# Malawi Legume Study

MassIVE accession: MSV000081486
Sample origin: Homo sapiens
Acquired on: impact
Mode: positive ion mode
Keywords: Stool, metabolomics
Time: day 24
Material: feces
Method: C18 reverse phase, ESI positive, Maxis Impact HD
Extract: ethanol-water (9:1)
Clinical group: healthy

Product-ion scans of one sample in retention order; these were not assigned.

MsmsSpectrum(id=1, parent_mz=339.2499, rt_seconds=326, ms2=[(84.095, 5), (110.076, 5), (129.112, 6), (136.936, 6), (187.076, 6), (202.967, 6), (266.127, 10), (267.199, 6), (287.695, 9), (310.954, 6), (319.107, 7), (320.252, 7), (337.107, 51), (339.255, 100)])

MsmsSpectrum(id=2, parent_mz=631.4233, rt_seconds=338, ms2=[(243.092, 9), (261.102, 19), (317.177, 7), (335.191, 60), (336.193, 10), (353.199, 100), (354.204, 10), (631.423, 37)])

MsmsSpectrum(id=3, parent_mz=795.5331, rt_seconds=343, ms2=[(181.097, 9), (248.912, 7), (301.140, 9), (313.941, 8), (324.701, 6), (346.993, 12), (396.030, 8), (474.289, 7), (491.321, 8), (517.048, 8), (555.325, 7), (686.153, 7), (743.016, 7), (795.543, 100)])

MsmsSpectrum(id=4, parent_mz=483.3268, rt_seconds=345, ms2=[(86.104, 15), (104.111, 60), (124.999, 17), (136.126, 15), (181.942, 14), (184.001, 16), (184.076, 100), (299.258, 32), (325.055, 15), (360.249, 15), (389.033, 14), (464.314, 32), (481.654, 14), (483.328, 48)])

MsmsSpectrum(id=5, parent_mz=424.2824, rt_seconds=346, ms2=[(97.101, 8), (206.006, 8), (252.267, 31), (270.285, 9), (271.284, 12), (283.179, 12), (287.064, 7), (317.184, 12), (331.219, 11), (353.205, 20), (407.277, 11), (419.131, 8), (422.283, 11), (424.289, 100)])

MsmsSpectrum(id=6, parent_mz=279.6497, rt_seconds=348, ms2=[(81.076, 31), (95.090, 22), (104.110, 55), (105.129, 17), (136.936, 46), (154.943, 26), (181.027, 18), (184.073, 100), (184.146, 17), (195.975, 26), (203.095, 17), (206.091, 19), (216.980, 26), (240.099, 45)])

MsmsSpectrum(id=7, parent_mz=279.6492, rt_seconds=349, ms2=[(86.101, 30), (104.111, 100), (131.005, 36), (154.944, 20), (162.952, 44), (172.958, 20), (180.961, 35), (184.076, 97), (198.971, 41), (216.982, 44), (228.979, 24), (240.100, 29), (261.806, 20), (271.147, 27)])

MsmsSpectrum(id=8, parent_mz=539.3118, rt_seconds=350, ms2=[(86.104, 19), (104.111, 100), (146.978, 8), (184.075, 31), (203.049, 10), (215.188, 8), (337.283, 19), (385.380, 8), (473.197, 19), (483.250, 92), (484.258, 15), (484.762, 10), (503.344, 9), (539.314, 95)])

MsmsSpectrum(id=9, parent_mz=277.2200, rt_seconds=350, ms2=[(98.979, 22), (104.112, 52), (109.068, 24), (112.995, 46), (118.927, 32), (125.005, 26), (133.106, 23), (154.945, 34), (180.960, 22), (184.080, 100), (192.961, 29), (198.968, 26), (240.100, 46), (277.216, 51)])

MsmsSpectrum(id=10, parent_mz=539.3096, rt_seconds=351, ms2=[(86.103, 7), (104.111, 39), (146.986, 11), (289.009, 7), (337.208, 15), (337.268, 16), (356.727, 9), (371.189, 7), (374.957, 6), (393.189, 11), (417.042, 7), (439.193, 9), (483.251, 100), (484.246, 30)])

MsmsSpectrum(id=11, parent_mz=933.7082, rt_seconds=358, ms2=[(243.091, 5), (261.103, 8), (319.195, 10), (337.206, 48), (338.209, 10), (343.224, 9), (355.216, 100), (356.220, 20), (373.227, 9), (635.456, 98), (636.459, 40), (637.460, 8)])

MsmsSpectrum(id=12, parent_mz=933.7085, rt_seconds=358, ms2=[(261.102, 5), (319.196, 6), (337.206, 36), (338.209, 7), (343.222, 5), (355.216, 69), (356.219, 13), (373.228, 6), (635.456, 100), (636.460, 39), (637.463, 9)])

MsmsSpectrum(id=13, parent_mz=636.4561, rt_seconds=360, ms2=[(225.079, 4), (261.104, 14), (319.194, 18), (337.104, 7), (337.206, 83), (338.207, 14), (339.116, 4), (339.222, 6), (343.225, 8), (355.216, 100), (356.222, 23), (373.228, 11), (602.561, 4), (636.463, 23)])

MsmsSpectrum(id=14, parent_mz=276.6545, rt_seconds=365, ms2=[(86.103, 19), (104.111, 19), (105.111, 21), (130.031, 22), (131.005, 43), (149.027, 100), (150.045, 20), (154.950, 18), (156.194, 27), (158.042, 24), (162.957, 27), (184.076, 52), (185.088, 20), (212.878, 24)])

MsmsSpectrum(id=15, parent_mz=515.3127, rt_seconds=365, ms2=[(86.102, 16), (104.111, 73), (105.115, 5), (146.985, 11), (184.076, 19), (240.072, 5), (290.937, 4), (313.274, 15), (415.224, 4), (459.249, 90), (460.254, 18), (478.334, 13), (479.340, 6), (515.314, 100)])

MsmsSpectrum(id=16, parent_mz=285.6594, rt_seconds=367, ms2=[(86.106, 85), (131.006, 100), (136.919, 49), (184.073, 66), (190.966, 67), (192.964, 51), (198.976, 48), (221.992, 49), (226.027, 51), (250.182, 51), (258.046, 87), (268.308, 52), (275.153, 57), (277.156, 97)])

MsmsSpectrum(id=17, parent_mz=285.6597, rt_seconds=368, ms2=[(95.092, 54), (104.118, 63), (125.002, 53), (131.005, 46), (149.014, 75), (154.951, 43), (162.950, 61), (184.076, 100), (198.969, 41), (216.982, 48), (246.995, 60), (267.870, 39), (273.011, 59), (275.148, 63)])

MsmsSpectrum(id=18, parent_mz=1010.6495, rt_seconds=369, ms2=[(86.100, 8), (104.110, 23), (105.119, 6), (184.074, 11), (240.110, 6), (459.252, 71), (460.254, 12), (496.343, 10), (497.330, 7), (518.321, 100), (519.247, 7), (519.329, 34), (520.337, 6), (650.372, 9)])

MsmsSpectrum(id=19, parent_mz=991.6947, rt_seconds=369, ms2=[(104.108, 14), (125.002, 6), (184.076, 50), (185.080, 9), (258.121, 6), (439.677, 5), (459.251, 5), (478.331, 11), (496.340, 100), (497.345, 26), (515.815, 5), (518.321, 16), (578.587, 6), (600.456, 6)])

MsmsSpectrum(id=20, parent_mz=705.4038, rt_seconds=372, ms2=[(89.053, 9), (102.069, 10), (104.111, 28), (184.040, 12), (184.075, 100), (470.161, 11), (477.227, 12), (497.350, 12), (524.476, 9), (556.668, 9), (633.590, 9), (666.232, 9), (703.582, 20), (705.402, 58)])

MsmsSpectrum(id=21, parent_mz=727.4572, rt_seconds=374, ms2=[(150.080, 3), (192.202, 5), (248.213, 3), (287.150, 4), (312.833, 3), (331.220, 4), (489.946, 4), (494.305, 5), (533.348, 4), (566.753, 3), (587.171, 6), (641.347, 8), (725.428, 7), (727.457, 100)])

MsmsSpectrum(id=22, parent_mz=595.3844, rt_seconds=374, ms2=[(104.112, 5), (155.065, 3), (170.799, 3), (187.095, 3), (203.060, 7), (243.118, 3), (283.031, 4), (313.276, 9), (332.898, 4), (415.212, 5), (417.239, 3), (495.741, 3), (505.275, 4), (595.385, 100)])

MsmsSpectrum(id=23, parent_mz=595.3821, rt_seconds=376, ms2=[(99.994, 2), (104.114, 4), (136.924, 2), (140.072, 2), (242.300, 2), (339.292, 2), (347.156, 4), (353.177, 2), (509.248, 2), (509.275, 3), (568.744, 2), (573.206, 2), (593.337, 3), (595.382, 100)])

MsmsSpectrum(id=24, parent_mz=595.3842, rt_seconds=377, ms2=[(166.110, 3), (168.985, 2), (186.080, 2), (313.275, 4), (320.831, 2), (324.190, 3), (353.264, 3), (415.222, 3), (423.331, 2), (469.242, 3), (509.271, 3), (511.184, 2), (593.294, 2), (595.382, 100)])

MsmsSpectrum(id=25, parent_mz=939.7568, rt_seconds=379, ms2=[(321.211, 9), (339.222, 44), (340.225, 10), (345.238, 11), (357.232, 48), (358.235, 8), (375.242, 21), (376.246, 4), (639.488, 100), (640.490, 39), (641.495, 8)])

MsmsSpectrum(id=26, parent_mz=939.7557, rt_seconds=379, ms2=[(321.211, 8), (339.222, 36), (340.225, 6), (345.239, 13), (357.232, 44), (358.235, 9), (375.243, 22), (639.488, 100), (640.492, 40), (641.494, 8)])

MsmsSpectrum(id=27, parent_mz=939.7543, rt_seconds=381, ms2=[(321.209, 5), (339.222, 34), (340.225, 7), (345.239, 6), (357.232, 35), (358.234, 6), (375.243, 21), (639.488, 100), (640.492, 33), (641.492, 7)])

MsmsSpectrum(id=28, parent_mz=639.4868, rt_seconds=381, ms2=[(321.213, 19), (339.222, 94), (340.226, 18), (357.233, 95), (358.233, 20), (359.234, 6), (375.242, 37), (376.249, 5), (639.488, 100)])

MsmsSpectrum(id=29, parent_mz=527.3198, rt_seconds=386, ms2=[(106.056, 12), (155.014, 14), (173.025, 17), (184.076, 16), (186.022, 8), (260.052, 6), (341.306, 100), (342.306, 31), (354.283, 8), (354.311, 6), (421.273, 10), (508.303, 17), (524.365, 8), (525.372, 7)])

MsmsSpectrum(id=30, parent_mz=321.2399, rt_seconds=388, ms2=[(120.083, 6), (123.085, 5), (134.940, 8), (137.099, 6), (149.136, 6), (151.093, 9), (171.132, 8), (217.077, 10), (245.112, 7), (269.164, 11), (279.194, 8), (301.675, 8), (303.918, 8), (321.239, 100)])

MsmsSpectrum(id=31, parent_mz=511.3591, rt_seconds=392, ms2=[(104.110, 20), (125.004, 38), (142.033, 20), (165.170, 17), (177.121, 16), (184.074, 100), (199.047, 18), (327.285, 26), (328.987, 15), (337.276, 44), (342.247, 14), (369.341, 14), (494.284, 15), (511.360, 83)])

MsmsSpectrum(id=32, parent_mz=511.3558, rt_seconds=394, ms2=[(86.102, 14), (99.120, 9), (104.111, 48), (125.002, 10), (132.079, 11), (184.075, 100), (258.113, 9), (327.128, 12), (327.203, 11), (337.278, 18), (341.310, 23), (492.339, 14), (493.289, 10), (511.356, 42)])

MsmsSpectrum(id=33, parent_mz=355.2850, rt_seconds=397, ms2=[(81.076, 9), (92.065, 10), (97.097, 10), (103.059, 12), (109.102, 8), (181.196, 8), (263.242, 17), (264.244, 14), (312.085, 8), (326.252, 10), (331.302, 8), (351.331, 10), (353.253, 15), (355.285, 100)])

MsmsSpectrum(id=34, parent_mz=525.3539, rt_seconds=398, ms2=[(131.914, 9), (155.017, 14), (184.075, 39), (260.052, 14), (267.269, 9), (339.293, 12), (341.272, 9), (341.307, 100), (342.311, 18), (421.274, 19), (508.300, 19), (509.306, 11), (522.355, 17), (525.352, 28)])

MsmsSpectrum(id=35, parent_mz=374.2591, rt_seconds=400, ms2=[(81.076, 6), (112.032, 10), (131.006, 5), (149.016, 12), (167.027, 8), (197.124, 9), (206.125, 13), (223.051, 5), (243.147, 18), (263.243, 5), (319.196, 10), (337.204, 27), (355.218, 11), (374.260, 100)])

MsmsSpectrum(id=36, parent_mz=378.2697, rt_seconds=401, ms2=[(85.110, 17), (184.079, 7), (201.148, 7), (207.771, 11), (272.094, 9), (287.243, 7), (295.192, 8), (297.982, 10), (331.975, 7), (345.276, 7), (348.128, 12), (348.297, 12), (375.759, 10), (378.269, 100)])

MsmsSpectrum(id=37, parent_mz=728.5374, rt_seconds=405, ms2=[(337.206, 11), (374.259, 45), (374.761, 19), (375.265, 5), (377.267, 100), (378.269, 15), (551.399, 18), (551.901, 13), (552.397, 5)])

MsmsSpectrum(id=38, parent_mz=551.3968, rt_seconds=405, ms2=[(149.013, 6), (197.118, 6), (206.124, 5), (319.203, 7), (337.206, 21), (374.259, 100), (374.761, 42), (375.263, 14), (376.260, 5)])

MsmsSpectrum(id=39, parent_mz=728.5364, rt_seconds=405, ms2=[(337.205, 5), (374.259, 28), (374.761, 15), (377.266, 100), (378.273, 18), (551.399, 11), (551.902, 5)])

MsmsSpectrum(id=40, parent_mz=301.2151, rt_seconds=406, ms2=[(83.092, 7), (133.107, 6), (138.057, 7), (146.012, 6), (149.035, 6), (172.952, 6), (210.966, 6), (240.242, 6), (242.096, 10), (254.283, 7), (269.828, 9), (275.097, 9), (279.239, 7), (301.213, 100)])

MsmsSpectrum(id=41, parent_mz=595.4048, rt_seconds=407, ms2=[(317.179, 65), (318.183, 12), (335.191, 100), (336.193, 12), (337.190, 4)])

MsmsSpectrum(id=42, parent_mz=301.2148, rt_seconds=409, ms2=[(76.048, 8), (81.075, 8), (85.052, 8), (118.923, 8), (131.026, 8), (135.126, 9), (174.131, 6), (195.970, 7), (257.104, 6), (257.232, 8), (281.232, 10), (284.296, 9), (297.796, 6), (301.213, 100)])

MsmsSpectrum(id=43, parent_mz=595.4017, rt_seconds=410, ms2=[(284.128, 8), (317.183, 29), (318.186, 5), (335.190, 100), (336.193, 28)])

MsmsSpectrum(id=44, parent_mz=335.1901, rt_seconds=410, ms2=[(140.990, 46), (142.979, 60), (177.006, 54), (203.031, 69), (204.073, 50), (225.045, 56), (236.129, 54), (241.184, 100), (265.080, 52), (270.083, 48), (283.079, 48), (294.971, 71), (319.203, 58), (333.150, 77)])

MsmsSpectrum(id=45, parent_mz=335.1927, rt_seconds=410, ms2=[(94.960, 38), (139.078, 26), (195.966, 38), (199.004, 27), (205.024, 43), (267.087, 52), (277.164, 34), (281.085, 31), (293.214, 35), (319.195, 30), (320.164, 32), (333.157, 62), (333.276, 100), (333.317, 27)])

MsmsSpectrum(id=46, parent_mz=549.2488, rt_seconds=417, ms2=[(104.111, 20), (184.078, 9), (405.212, 9), (419.222, 11), (449.237, 9), (461.272, 8), (487.281, 24), (493.254, 13), (521.260, 27), (522.253, 9), (546.347, 52), (546.490, 10), (547.358, 13), (549.246, 100)])

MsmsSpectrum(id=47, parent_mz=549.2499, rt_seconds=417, ms2=[(77.068, 8), (104.112, 23), (184.077, 9), (341.299, 19), (421.238, 14), (433.199, 12), (461.259, 8), (487.279, 63), (493.257, 9), (521.258, 20), (546.291, 9), (546.350, 62), (547.350, 28), (549.248, 100)])

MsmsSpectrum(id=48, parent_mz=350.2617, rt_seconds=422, ms2=[(112.032, 18), (117.076, 12), (121.034, 22), (124.125, 16), (130.034, 16), (149.019, 33), (231.096, 12), (231.152, 82), (264.925, 13), (299.671, 15), (313.279, 12), (331.219, 23), (332.126, 19), (350.262, 100)])

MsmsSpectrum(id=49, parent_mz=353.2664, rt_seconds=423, ms2=[(77.009, 4), (80.942, 3), (83.094, 11), (167.021, 4), (184.075, 4), (275.246, 3), (276.167, 3), (291.270, 4), (331.215, 4), (331.302, 10), (333.757, 5), (338.350, 6), (339.266, 3), (353.270, 100)])

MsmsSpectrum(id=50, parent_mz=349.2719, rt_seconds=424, ms2=[(184.076, 12), (232.118, 13), (239.096, 5), (241.967, 10), (315.161, 7), (347.182, 9), (347.220, 8), (349.271, 100)])

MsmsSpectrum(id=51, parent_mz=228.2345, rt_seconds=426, ms2=[(81.075, 6), (84.082, 10), (109.102, 6), (111.083, 5), (124.089, 4), (136.121, 4), (143.110, 6), (182.956, 4), (220.860, 10), (221.159, 6), (222.154, 5), (228.236, 100)])

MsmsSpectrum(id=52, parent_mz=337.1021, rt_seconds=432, ms2=[(149.014, 5), (167.001, 4), (171.040, 4), (176.987, 5), (177.079, 4), (189.007, 6), (193.056, 4), (203.007, 4), (255.773, 5), (265.263, 4), (321.316, 5), (333.139, 4), (335.234, 5), (337.104, 100)])

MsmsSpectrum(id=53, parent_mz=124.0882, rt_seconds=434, ms2=[(78.039, 7), (83.066, 6), (107.068, 12), (115.963, 6), (124.090, 100)])

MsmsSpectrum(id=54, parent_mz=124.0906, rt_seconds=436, ms2=[(123.059, 6), (123.097, 4), (124.090, 100)])

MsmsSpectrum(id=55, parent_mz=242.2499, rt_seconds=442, ms2=[(101.098, 100)])

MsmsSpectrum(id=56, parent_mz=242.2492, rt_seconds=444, ms2=[(84.085, 7), (176.988, 4), (198.963, 3), (204.877, 4), (242.252, 100)])

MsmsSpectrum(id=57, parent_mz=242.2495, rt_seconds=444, ms2=[(80.958, 5), (84.086, 17), (84.968, 4), (85.107, 7), (137.967, 4), (199.998, 3), (200.132, 8), (226.187, 7), (226.216, 7), (235.127, 5), (242.252, 100)])

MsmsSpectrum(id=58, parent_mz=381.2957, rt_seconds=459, ms2=[(80.951, 8), (109.106, 9), (184.071, 17), (189.002, 14), (207.040, 9), (223.094, 9), (226.171, 11), (269.104, 15), (273.093, 9), (320.973, 9), (339.180, 21), (341.172, 9), (357.237, 13), (381.297, 100)])

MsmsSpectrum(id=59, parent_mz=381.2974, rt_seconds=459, ms2=[(82.949, 8), (97.097, 8), (109.103, 18), (167.108, 7), (183.175, 6), (184.074, 9), (189.011, 6), (195.068, 8), (203.021, 6), (255.145, 6), (278.827, 7), (325.281, 6), (338.313, 9), (381.297, 100)])

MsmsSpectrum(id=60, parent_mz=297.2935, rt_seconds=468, ms2=[(80.953, 5), (82.954, 5), (184.891, 5), (225.166, 4), (233.936, 6), (234.915, 7), (252.880, 5), (253.906, 5), (255.762, 7), (256.264, 100), (257.243, 15), (257.267, 30), (269.928, 5), (284.180, 7)])

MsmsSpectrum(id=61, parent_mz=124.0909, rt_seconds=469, ms2=[(81.076, 7), (107.066, 6), (115.971, 6), (124.090, 100)])

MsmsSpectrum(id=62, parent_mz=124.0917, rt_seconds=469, ms2=[(84.050, 4), (88.049, 7), (102.962, 5), (116.977, 5), (124.091, 100)])

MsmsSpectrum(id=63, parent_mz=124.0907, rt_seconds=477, ms2=[(83.065, 3), (84.941, 3), (116.977, 7), (124.091, 100)])

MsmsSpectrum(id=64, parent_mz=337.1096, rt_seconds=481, ms2=[(95.087, 66), (162.908, 45), (167.098, 71), (181.157, 66), (184.889, 100), (193.202, 47), (220.878, 47), (280.154, 68), (335.220, 42), (335.263, 74)])

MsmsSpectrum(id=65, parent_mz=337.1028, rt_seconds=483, ms2=[(107.092, 84), (109.103, 58), (123.120, 68), (147.121, 94), (174.992, 90), (176.082, 90), (187.148, 68), (199.104, 77), (233.998, 68), (239.157, 58), (279.274, 90), (292.072, 100), (295.989, 77), (319.290, 61)])

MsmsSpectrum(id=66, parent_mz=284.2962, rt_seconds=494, ms2=[(83.091, 9), (158.016, 6), (170.005, 9), (195.872, 6), (196.978, 6), (203.043, 9), (220.879, 6), (226.085, 5), (228.907, 9), (259.884, 6), (262.894, 10), (266.282, 7), (281.902, 11), (284.298, 100)])

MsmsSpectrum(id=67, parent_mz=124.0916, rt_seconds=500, ms2=[(97.081, 2), (101.953, 1), (113.041, 1), (116.973, 1), (120.972, 1), (124.091, 100)])

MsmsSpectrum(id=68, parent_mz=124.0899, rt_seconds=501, ms2=[(83.065, 4), (84.047, 1), (101.951, 1), (115.968, 1), (124.090, 100)])

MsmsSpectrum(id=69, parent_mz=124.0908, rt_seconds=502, ms2=[(83.065, 3), (84.032, 3), (115.925, 2), (116.976, 3), (124.090, 100)])

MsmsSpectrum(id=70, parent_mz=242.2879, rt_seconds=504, ms2=[(85.107, 47), (158.953, 49), (159.093, 40), (184.892, 36), (185.894, 100), (200.117, 30), (203.157, 47), (228.891, 32)])

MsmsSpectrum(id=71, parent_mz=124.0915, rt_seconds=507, ms2=[(78.922, 3), (116.971, 2), (124.091, 100)])

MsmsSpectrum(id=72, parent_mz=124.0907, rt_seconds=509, ms2=[(115.966, 1), (124.091, 100)])

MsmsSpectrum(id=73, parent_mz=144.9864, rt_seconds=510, ms2=[(116.957, 6), (121.970, 100), (123.967, 8), (131.964, 21), (144.984, 22)])

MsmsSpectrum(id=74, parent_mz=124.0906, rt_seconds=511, ms2=[(83.066, 1), (93.943, 1), (107.063, 1), (115.970, 1), (124.091, 100)])

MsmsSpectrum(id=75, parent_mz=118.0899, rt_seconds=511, ms2=[(76.939, 3), (100.119, 3), (118.090, 100)])

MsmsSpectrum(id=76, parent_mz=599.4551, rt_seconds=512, ms2=[(184.896, 31), (186.891, 45), (203.133, 37), (209.052, 26), (213.017, 34), (226.954, 35), (319.223, 100), (321.226, 59), (357.438, 27), (363.151, 40), (466.714, 27), (530.776, 35), (580.507, 27), (596.602, 27)])

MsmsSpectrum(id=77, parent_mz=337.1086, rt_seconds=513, ms2=[(83.090, 7), (85.110, 7), (114.108, 7), (168.873, 5), (183.136, 5), (193.158, 5), (200.863, 7), (224.883, 5), (231.991, 5), (243.212, 6), (297.121, 6), (311.904, 6), (335.260, 7), (337.104, 100)])

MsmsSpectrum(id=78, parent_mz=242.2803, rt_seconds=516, ms2=[(85.104, 100), (161.088, 96), (185.891, 100), (198.040, 96), (207.897, 84), (223.136, 80)])

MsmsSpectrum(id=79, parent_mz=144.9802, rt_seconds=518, ms2=[(121.970, 100), (131.966, 16)])

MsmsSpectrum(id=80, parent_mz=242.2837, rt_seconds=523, ms2=[(85.105, 100), (86.997, 35), (133.983, 48), (135.120, 46), (184.890, 39), (197.158, 54), (233.903, 48), (238.874, 48)])

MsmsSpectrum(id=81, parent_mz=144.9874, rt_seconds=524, ms2=[(121.968, 100), (123.964, 5), (131.964, 13), (144.984, 15)])

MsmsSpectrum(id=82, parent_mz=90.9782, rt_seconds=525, ms2=[(88.009, 100)])

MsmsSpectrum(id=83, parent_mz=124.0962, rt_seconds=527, ms2=[(83.067, 100), (84.061, 16), (101.954, 11), (107.065, 10), (115.970, 10), (116.971, 10)])

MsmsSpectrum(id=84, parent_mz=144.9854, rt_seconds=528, ms2=[(121.969, 100), (131.965, 13), (144.985, 27)])

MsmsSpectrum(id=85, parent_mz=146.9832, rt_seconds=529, ms2=[(121.977, 4), (123.967, 100), (133.072, 6), (133.963, 14), (146.983, 17)])

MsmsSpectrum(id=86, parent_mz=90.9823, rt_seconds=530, ms2=[(79.004, 31), (80.001, 39), (88.010, 100), (88.509, 46)])

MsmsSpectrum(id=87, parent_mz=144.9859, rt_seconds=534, ms2=[(121.970, 100), (123.967, 7), (131.965, 16), (144.987, 22)])

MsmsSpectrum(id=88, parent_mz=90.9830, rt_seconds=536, ms2=[(88.010, 100)])

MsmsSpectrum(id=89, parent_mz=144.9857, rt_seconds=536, ms2=[(117.980, 5), (121.970, 100), (122.971, 4), (123.969, 6), (131.968, 12), (144.985, 42)])

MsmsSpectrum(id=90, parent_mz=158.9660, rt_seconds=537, ms2=[(90.982, 100), (117.965, 13)])

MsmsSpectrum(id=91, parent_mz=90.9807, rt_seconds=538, ms2=[(88.009, 100), (88.505, 31)])
